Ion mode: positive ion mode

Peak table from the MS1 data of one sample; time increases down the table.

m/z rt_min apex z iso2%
178.995 15.53 1.0e1 - -
608.603 15.54 3.3e1 - -
604.575 15.54 2.8e1 - -
453.785 15.54 2.2e1 - -
313.900 15.54 1.2e1 - -
547.522 15.54 1.2e1 - -
149.022 15.54 1.2e1 - -
515.552 15.54 6.1e0 - -
526.517 15.55 3.3e1 - -
579.568 15.55 2.9e1 - -
680.658 15.55 1.6e1 - -
105.958 15.55 9.1e0 - -
927.244 15.56 2.2e1 1 -
494.461 15.56 1.9e1 - -
505.270 15.56 8.1e0 - -
100.076 15.57 1.0e1 - -
111.785 15.57 8.1e0 - -
688.675 15.58 1.8e1 - -
576.542 15.58 3.8e1 1 -
582.587 15.58 3.3e1 - -
146.981 15.58 3.0e1 - -
603.583 15.58 2.0e1 - -
663.651 15.58 1.2e1 - -
548.528 15.59 3.0e1 - -
686.647 15.59 1.8e1 - -
102.089 15.59 1.2e1 - -
813.188 15.59 9.1e0 - -
124.965 15.59 6.3e0 - -
585.488 15.59 5.4e0 - -
590.570 15.60 3.4e1 - -
602.573 15.60 3.1e1 - -
510.506 15.60 2.7e1 - -
114.015 15.60 1.8e1 - -
385.349 15.60 1.5e1 - -
604.568 15.61 3.7e1 - -
618.598 15.61 2.9e1 - -
138.979 15.61 2.5e1 - -
661.635 15.61 1.4e1 - -
490.455 15.61 7.1e0 - -
512.517 15.62 2.2e1 - -
539.541 15.62 1.9e1 - -
532.493 15.62 1.6e1 - -
137.967 15.62 1.1e1 - -
620.615 15.63 3.4e1 - -
616.578 15.63 2.4e1 - -
730.701 15.63 1.6e1 - -
573.501 15.63 1.3e1 - -
102.506 15.63 9.1e0 - -
657.636 15.63 8.1e0 - -
185.119 15.63 7.2e0 - -
524.516 15.64 3.5e1 1 -
603.567 15.64 1.7e1 - -
112.969 15.64 1.1e1 - -
716.192 15.64 1.0e1 - -
493.443 15.64 7.1e0 - -
452.414 15.64 7.1e0 - -
245.885 15.65 3.9e1 - -
101.506 15.65 2.7e1 - -
600.548 15.65 2.4e1 - -
720.734 15.65 1.0e1 - -
224.995 15.65 1.0e1 - -
541.547 15.66 1.8e1 - -
704.691 15.66 1.7e1 - -
535.505 15.66 1.6e1 - -
523.508 15.66 1.3e1 - -
601.565 15.66 1.1e1 - -
145.955 15.67 3.3e1 - -
548.513 15.67 3.1e1 - -
546.512 15.67 2.0e1 - -
623.625 15.67 1.8e1 - -
484.409 15.67 1.7e1 - -
182.191 15.67 1.5e1 - -
117.963 15.68 1.8e1 - -
273.173 15.68 1.6e1 - -
520.490 15.68 1.6e1 - -
718.710 15.68 1.0e1 - -
101.507 15.69 2.4e1 - -
607.602 15.69 2.0e1 - -
413.274 15.69 1.8e1 - -
605.584 15.69 1.7e1 - -
158.967 15.69 1.6e1 - -
627.624 15.69 9.3e0 - -
576.550 15.69 3.7e1 - -
526.530 15.69 2.5e1 - -
652.656 15.69 1.8e1 - -
511.499 15.69 1.3e1 - -
585.534 15.69 1.0e1 - -
540.552 15.70 3.7e1 - -
550.524 15.70 3.4e1 - -
103.959 15.70 2.4e1 - -
715.185 15.70 2.3e1 - -
610.623 15.71 3.2e1 - -
604.593 15.71 2.9e1 - -
553.550 15.71 2.5e1 - -
927.254 15.71 2.3e1 - -
109.518 15.71 9.1e0 - -
675.662 15.72 1.7e1 - -
102.507 15.72 7.1e0 - -
217.109 15.72 7.1e0 - -
602.558 15.73 2.7e1 - -
141.957 15.73 2.3e1 - -
595.594 15.73 2.0e1 - -
546.503 15.73 2.0e1 - -
536.518 15.74 3.8e1 - -
672.642 15.74 2.0e1 - -
528.548 15.74 1.5e1 - -
636.635 15.75 3.6e1 - -
582.594 15.75 3.3e1 - -
575.542 15.75 1.7e1 - -
453.791 15.75 1.5e1 - -
786.529 15.75 1.3e1 - -
490.442 15.75 7.1e0 - -
622.630 15.75 3.5e1 - -
468.462 15.75 8.6e0 - -
706.746 15.75 7.1e0 - -
186.980 15.76 3.8e1 - -
532.483 15.76 2.9e1 - -
678.689 15.76 2.1e1 - -
688.672 15.76 2.0e1 - -
608.619 15.77 3.7e1 - -
536.505 15.77 3.4e1 - -
115.966 15.77 2.5e1 - -
583.599 15.77 1.9e1 - -
577.533 15.77 1.8e1 - -
397.213 15.78 3.5e1 - -
146.983 15.78 3.3e1 - -
560.525 15.78 2.1e1 - -
549.516 15.78 1.9e1 - -
149.026 15.78 9.1e0 - -
171.155 15.78 8.1e0 - -
105.956 15.78 7.1e0 - -
692.690 15.79 2.0e1 - -
507.475 15.79 1.4e1 - -
562.540 15.80 4.0e1 - -
524.522 15.80 3.6e1 - -
614.552 15.80 3.0e1 - -
526.542 15.80 2.8e1 - -
600.557 15.80 2.0e1 - -
113.960 15.80 1.1e1 - -
705.720 15.80 8.1e0 - -
117.958 15.80 7.1e0 - -
472.490 15.80 4.3e0 - -
245.884 15.80 3.2e1 - -
608.597 15.80 3.0e1 - -
142.994 15.80 2.2e1 - -
646.626 15.80 2.0e1 - -
605.577 15.81 2.3e1 - -
586.538 15.81 2.2e1 - -
581.592 15.81 2.2e1 - -
683.614 15.81 7.0e0 - -
522.501 15.82 3.2e1 - -
589.551 15.82 2.0e1 - -
690.677 15.82 1.6e1 - -
694.690 15.82 1.4e1 - -
499.514 15.82 1.2e1 - -
137.966 15.82 7.1e0 - -
634.627 15.83 3.3e1 - -
537.519 15.83 2.0e1 - -
182.192 15.83 1.9e1 - -
110.020 15.83 1.8e1 - -
157.083 15.83 1.5e1 - -
651.642 15.83 1.2e1 - -
700.652 15.83 1.1e1 - -
149.943 15.83 1.1e1 - -
570.600 15.84 1.8e1 - -
453.785 15.84 1.7e1 - -
494.473 15.84 1.5e1 - -
523.511 15.84 1.5e1 - -
546.491 15.84 1.5e1 - -
532.464 15.84 1.4e1 - -
714.671 15.84 1.0e1 - -
576.541 15.85 3.5e1 - -
101.009 15.85 1.8e1 - -
453.802 15.85 1.3e1 - -
113.518 15.85 6.1e0 - -
752.504 15.85 5.1e0 - -
582.590 15.86 3.6e1 - -
596.605 15.86 3.1e1 - -
662.665 15.86 2.7e1 - -
555.568 15.86 2.0e1 - -
631.609 15.86 1.7e1 - -
136.027 15.86 1.2e1 - -
640.660 15.86 1.2e1 - -
149.029 15.86 1.1e1 - -
223.990 15.86 3.8e1 - -
611.634 15.86 1.8e1 - -
541.557 15.86 1.7e1 - -
110.024 15.86 1.4e1 - -
114.016 15.86 1.2e1 - -
241.886 15.86 1.1e1 - -
113.100 15.86 5.1e0 - -
102.507 15.86 5.1e0 - -
228.199 15.87 9.1e0 - -
536.516 15.88 3.9e1 - -
630.604 15.88 2.9e1 - -
624.642 15.88 2.3e1 - -
137.967 15.88 1.5e1 - -
649.628 15.89 2.3e1 - -
102.133 15.89 2.2e1 - -
165.990 15.89 1.4e1 - -
